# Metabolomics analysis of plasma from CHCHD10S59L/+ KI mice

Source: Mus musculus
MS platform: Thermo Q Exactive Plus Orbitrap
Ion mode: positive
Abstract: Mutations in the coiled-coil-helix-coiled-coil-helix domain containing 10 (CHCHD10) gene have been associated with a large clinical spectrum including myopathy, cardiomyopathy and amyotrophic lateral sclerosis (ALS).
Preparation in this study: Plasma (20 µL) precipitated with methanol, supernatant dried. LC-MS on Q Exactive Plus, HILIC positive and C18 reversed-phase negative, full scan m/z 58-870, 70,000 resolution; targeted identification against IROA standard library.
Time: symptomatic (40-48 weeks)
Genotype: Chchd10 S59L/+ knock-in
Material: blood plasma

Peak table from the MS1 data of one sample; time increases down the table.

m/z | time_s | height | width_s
59.061 | 519 | 3.1e5 | 10
635.413 | 519 | 3.1e5 | 5
611.417 | 520 | 3.1e5 | 4
589.434 | 520 | 9.7e5 | 4
732.612 | 520 | 5.3e5 | 4
634.410 | 520 | 7.9e5 | 5
731.609 | 521 | 1.1e6 | 4
729.593 | 522 | 1.1e6 | 4
84.082 | 522 | 7.3e5 | 4
202.119 | 522 | 5.0e5 | 9
690.906 | 522 | 5.0e5 | 3
701.897 | 522 | 4.5e5 | 3
358.210 | 522 | 4.3e5 | 4
114.092 | 523 | 4.2e5 | 3
173.129 | 524 | 6.6e5 | 4
61.041 | 524 | 5.0e5 | 14
127.051 | 525 | 1.0e6 | 4
620.394 | 526 | 9.9e5 | 5
511.176 | 526 | 5.9e5 | 5
81.046 | 526 | 3.1e5 | 5
70.066 | 526 | 4.1e5 | 40
552.367 | 526 | 4.4e5 | 4
125.000 | 528 | 3.9e5 | 4
184.074 | 528 | 1.5e6 | 4
98.985 | 528 | 3.8e5 | 7
638.405 | 529 | 2.0e6 | 4
86.061 | 529 | 4.6e5 | 2
273.182 | 530 | 5.8e5 | 4
739.518 | 530 | 7.0e5 | 3
723.544 | 530 | 1.1e6 | 3
666.473 | 530 | 9.9e5 | 4
117.074 | 531 | 3.8e5 | 2
494.326 | 531 | 3.2e5 | 6
256.082 | 531 | 3.0e5 | 3
124.040 | 531 | 6.4e5 | 3
644.392 | 531 | 4.8e5 | 4
831.590 | 531 | 3.6e5 | 3
282.182 | 531 | 3.0e5 | 2
608.395 | 532 | 6.8e5 | 5
711.544 | 532 | 4.7e5 | 3
114.067 | 533 | 3.4e5 | 31
628.361 | 533 | 3.3e5 | 4
210.111 | 533 | 3.9e5 | 2
173.093 | 533 | 3.2e5 | 2
171.077 | 533 | 3.1e5 | 2
230.064 | 533 | 3.0e5 | 2
636.389 | 534 | 7.1e5 | 5
639.280 | 534 | 6.8e5 | 5
624.389 | 534 | 3.0e5 | 3
86.061 | 535 | 6.0e5 | 9
701.897 | 535 | 3.8e5 | 3
638.276 | 535 | 1.9e6 | 6
83.061 | 535 | 1.4e6 | 109
356.111 | 535 | 9.7e5 | 5
160.035 | 535 | 4.2e5 | 2
413.139 | 536 | 1.5e6 | 5
204.099 | 536 | 1.1e6 | 4
690.907 | 536 | 6.5e5 | 3
675.546 | 536 | 1.7e6 | 4
299.172 | 536 | 8.6e5 | 3
71.069 | 536 | 1.8e6 | 4
117.068 | 536 | 7.9e5 | 5
676.550 | 537 | 7.3e5 | 4
61.041 | 537 | 5.9e5 | 10
658.410 | 537 | 3.0e5 | 4
620.394 | 537 | 1.1e6 | 5
330.203 | 537 | 4.1e5 | 5
492.308 | 537 | 3.6e5 | 3
60.045 | 537 | 6.7e5 | 3
475.140 | 538 | 8.3e5 | 3
416.112 | 538 | 7.3e5 | 4
650.405 | 538 | 4.1e5 | 5
223.053 | 538 | 3.2e5 | 3
302.208 | 539 | 3.4e5 | 3
60.045 | 539 | 1.5e6 | 5
186.113 | 539 | 1.2e6 | 4
524.336 | 539 | 3.7e5 | 4
88.040 | 540 | 1.0e6 | 4
86.061 | 540 | 5.6e5 | 2
61.041 | 541 | 4.8e5 | 7
164.092 | 541 | 4.5e5 | 7
293.099 | 541 | 1.1e6 | 7
692.416 | 541 | 4.1e5 | 5
261.145 | 541 | 1.9e6 | 4
142.948 | 542 | 4.0e5 | 26
173.093 | 542 | 1.7e6 | 4
128.071 | 543 | 1.5e6 | 93
638.441 | 543 | 1.4e6 | 3
803.558 | 543 | 9.0e5 | 4
497.160 | 543 | 7.0e5 | 3
112.076 | 543 | 5.7e5 | 22
88.076 | 544 | 1.9e6 | 90
624.389 | 544 | 1.9e6 | 3
413.139 | 544 | 9.8e5 | 4
216.073 | 545 | 1.3e6 | 3
120.066 | 546 | 4.2e5 | 7
114.092 | 546 | 4.6e5 | 30
86.061 | 547 | 1.1e6 | 9
114.056 | 547 | 3.1e5 | 62
622.373 | 548 | 5.7e5 | 5
166.087 | 548 | 5.6e5 | 6
331.224 | 548 | 5.3e5 | 4
608.467 | 548 | 1.5e6 | 3
575.418 | 548 | 9.8e5 | 4
61.041 | 549 | 5.0e5 | 5
552.404 | 550 | 4.4e5 | 3
178.072 | 550 | 3.2e5 | 3
703.541 | 551 | 5.2e5 | 4
295.130 | 552 | 1.0e6 | 3
60.045 | 553 | 3.9e5 | 9
290.161 | 553 | 3.7e5 | 4
511.176 | 553 | 1.9e6 | 10
497.160 | 553 | 1.0e6 | 5
148.134 | 554 | 9.1e5 | 5
61.041 | 554 | 5.4e5 | 10
606.451 | 554 | 7.5e5 | 3
84.082 | 554 | 4.8e5 | 5
550.388 | 555 | 9.3e5 | 4
527.813 | 555 | 4.8e5 | 6
508.378 | 556 | 5.3e5 | 3
118.100 | 556 | 3.1e5 | 2
86.061 | 556 | 5.8e5 | 5
144.102 | 557 | 2.1e6 | 4
130.050 | 557 | 1.5e6 | 1
538.388 | 557 | 8.6e5 | 4
204.044 | 558 | 1.1e6 | 3
580.436 | 558 | 1.8e6 | 3
84.045 | 559 | 2.1e6 | 3
175.072 | 559 | 3.6e5 | 3
102.056 | 559 | 1.5e6 | 4
344.230 | 559 | 1.9e6 | 3
311.125 | 559 | 6.9e5 | 3
748.479 | 559 | 3.1e5 | 3
168.066 | 560 | 4.4e5 | 6
624.426 | 560 | 3.5e5 | 4
548.373 | 560 | 6.2e5 | 3
125.000 | 560 | 3.9e5 | 1
434.303 | 560 | 3.2e5 | 3
98.985 | 561 | 7.2e5 | 6
506.362 | 561 | 5.6e5 | 4
125.000 | 562 | 5.1e5 | 5
602.350 | 562 | 3.1e5 | 3
562.329 | 562 | 1.3e6 | 3
527.381 | 562 | 7.7e5 | 3
76.040 | 563 | 7.5e5 | 4
566.420 | 563 | 3.0e5 | 3
578.420 | 563 | 9.1e5 | 4
608.394 | 563 | 6.2e5 | 4
330.203 | 563 | 4.4e5 | 4
160.134 | 563 | 1.0e6 | 5
72.082 | 563 | 1.0e6 | 3
70.066 | 563 | 8.0e5 | 16
189.087 | 563 | 7.4e5 | 2
173.093 | 563 | 6.8e5 | 2
171.077 | 563 | 6.6e5 | 1
111.056 | 563 | 5.9e5 | 2
170.118 | 563 | 5.0e5 | 2
203.103 | 563 | 4.4e5 | 6
143.082 | 563 | 4.1e5 | 2
81.046 | 563 | 4.1e5 | 4
223.989 | 563 | 4.0e5 | 5
159.077 | 563 | 3.5e5 | 4
137.071 | 563 | 3.5e5 | 2
129.066 | 563 | 3.3e5 | 4
319.151 | 563 | 3.2e5 | 1
141.066 | 563 | 3.2e5 | 6
113.072 | 563 | 3.1e5 | 3
153.066 | 563 | 3.0e5 | 2
60.045 | 564 | 3.0e5 | 3
59.061 | 564 | 3.2e5 | 12
83.061 | 564 | 1.2e6 | 13
120.102 | 564 | 3.2e5 | 52
162.113 | 565 | 3.7e5 | 4
690.437 | 565 | 3.2e5 | 4
652.384 | 565 | 6.6e5 | 4
152.071 | 565 | 6.0e5 | 3
618.379 | 565 | 3.1e5 | 4
542.326 | 566 | 1.1e6 | 3
72.082 | 566 | 7.6e5 | 3
152.071 | 566 | 5.6e5 | 2
524.364 | 567 | 1.7e6 | 2
560.313 | 567 | 6.3e5 | 3
86.061 | 567 | 6.1e5 | 15
247.129 | 567 | 6.5e5 | 4
246.109 | 568 | 5.4e5 | 4
131.090 | 568 | 5.0e5 | 10
112.076 | 568 | 5.5e5 | 44
480.346 | 568 | 2.0e6 | 3
189.088 | 568 | 3.3e5 | 1
145.050 | 569 | 1.7e6 | 1
316.188 | 569 | 6.6e5 | 3
60.082 | 569 | 3.1e5 | 2
308.092 | 569 | 1.0e6 | 3
720.447 | 569 | 7.5e5 | 3
481.350 | 569 | 5.7e5 | 3
59.074 | 569 | 4.1e5 | 1
74.097 | 569 | 1.1e6 | 2
100.112 | 570 | 3.5e5 | 5
144.102 | 570 | 1.3e6 | 2
58.066 | 570 | 1.2e6 | 2
